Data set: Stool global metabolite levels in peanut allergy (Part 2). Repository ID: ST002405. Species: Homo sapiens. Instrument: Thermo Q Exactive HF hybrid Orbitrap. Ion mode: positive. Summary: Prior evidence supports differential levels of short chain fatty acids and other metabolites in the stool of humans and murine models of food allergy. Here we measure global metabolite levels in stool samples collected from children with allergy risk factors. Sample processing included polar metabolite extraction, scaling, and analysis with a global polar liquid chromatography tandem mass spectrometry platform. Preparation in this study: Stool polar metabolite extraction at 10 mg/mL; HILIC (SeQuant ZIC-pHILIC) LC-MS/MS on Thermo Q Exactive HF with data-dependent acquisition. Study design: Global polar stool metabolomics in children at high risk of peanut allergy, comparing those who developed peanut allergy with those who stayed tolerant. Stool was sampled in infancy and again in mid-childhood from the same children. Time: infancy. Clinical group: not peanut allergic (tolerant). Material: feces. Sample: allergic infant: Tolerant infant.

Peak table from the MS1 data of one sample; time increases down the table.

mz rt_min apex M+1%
180.0450 17.16 1.5e5 -
90.0921 17.16 1.3e5 -
128.1074 17.18 3.3e5 -
97.9919 17.18 2.6e5 -
102.0918 17.20 1.7e5 -
230.1488 17.20 1.7e5 -
204.0850 17.23 2.8e5 -
146.9806 17.23 2.0e5 -
145.1022 17.23 1.5e5 -
90.0556 17.29 2.6e5 -
239.1386 17.31 3.5e5 -
236.1840 17.31 2.6e5 -
234.0760 17.31 2.6e5 -
190.1636 17.31 1.7e5 -
300.3431 17.31 1.7e5 -
89.1080 17.31 1.4e5 -
289.1493 17.33 3.4e5 -
144.6181 17.33 3.0e5 -
74.0971 17.33 2.5e5 -
186.9444 17.33 2.2e5 -
125.0708 17.33 2.1e5 -
137.9842 17.33 2.0e5 -
104.1076 17.33 1.8e5 -
254.2233 17.33 1.7e5 -
266.1602 17.33 1.5e5 -
163.1079 17.38 6.3e5 -
70.0656 17.40 4.2e5 -
226.1558 17.40 2.3e5 -
357.2480 17.42 4.3e5 -
254.3076 17.42 3.5e5 -
254.2078 17.42 3.2e5 -
253.2755 17.42 2.9e5 -
185.0898 17.42 2.4e5 -
239.1400 17.42 2.3e5 -
167.1183 17.42 1.5e5 -
254.3181 17.42 1.3e5 -
357.2514 17.44 3.8e5 -
179.6304 17.44 1.9e5 -
276.1444 17.46 1.8e5 -
254.1017 17.46 1.7e5 -
254.2175 17.48 2.1e5 -
254.0036 17.48 1.6e5 -
97.9919 17.50 3.4e5 -
166.0647 17.50 1.5e5 -
244.1658 17.50 1.5e5 -
253.6047 17.50 1.4e5 -
253.2004 17.52 8.1e5 -
255.1276 17.52 7.5e5 -
70.0657 17.52 5.3e5 -
70.0650 17.52 4.9e5 -
236.1839 17.52 2.9e5 -
125.0708 17.52 2.7e5 -
196.1165 17.52 2.2e5 -
255.4292 17.52 1.8e5 -
237.1358 17.52 1.5e5 -
98.0602 17.52 1.3e5 -
115.0870 17.54 5.2e5 -
204.0844 17.54 2.4e5 -
255.0517 17.56 2.6e5 -
177.0873 17.56 2.2e5 -
257.1681 17.56 2.0e5 -
89.1078 17.56 1.3e5 -
128.1075 17.58 2.3e5 -
171.1129 17.58 2.3e5 -
98.0603 17.58 1.3e5 -
254.4116 17.60 1.5e5 -
309.1657 17.60 1.4e5 -
83.0610 17.62 6.0e5 -
289.1510 17.62 3.9e5 -
255.2360 17.62 3.0e5 -
276.1425 17.62 2.2e5 -
191.1392 17.64 4.7e5 -
144.9825 17.64 4.2e5 -
256.1606 17.64 3.7e5 -
134.1008 17.64 3.4e5 -
185.1399 17.64 3.3e5 -
252.9026 17.64 2.4e5 -
255.4295 17.64 2.2e5 -
174.1240 17.64 1.8e5 -
167.1182 17.64 1.5e5 -
237.1339 17.64 1.5e5 -
177.0614 17.64 1.4e5 -
107.8756 17.64 1.3e5 -
103.0871 17.67 3.1e5 -
183.1060 17.67 2.0e5 -
357.2246 17.67 1.6e5 -
124.0418 17.67 1.5e5 -
117.1026 17.69 5.0e5 -
254.0155 17.69 4.0e5 -
253.2755 17.69 3.3e5 -
236.1839 17.69 2.3e5 -
103.0868 17.69 1.7e5 -
166.0463 17.69 1.4e5 -
265.1121 17.71 3.0e5 -
132.1215 17.71 2.7e5 -
253.2040 17.73 3.7e5 -
86.0606 17.73 3.4e5 -
125.0382 17.73 2.0e5 -
81.0535 17.73 1.9e5 -
213.0984 17.73 1.8e5 -
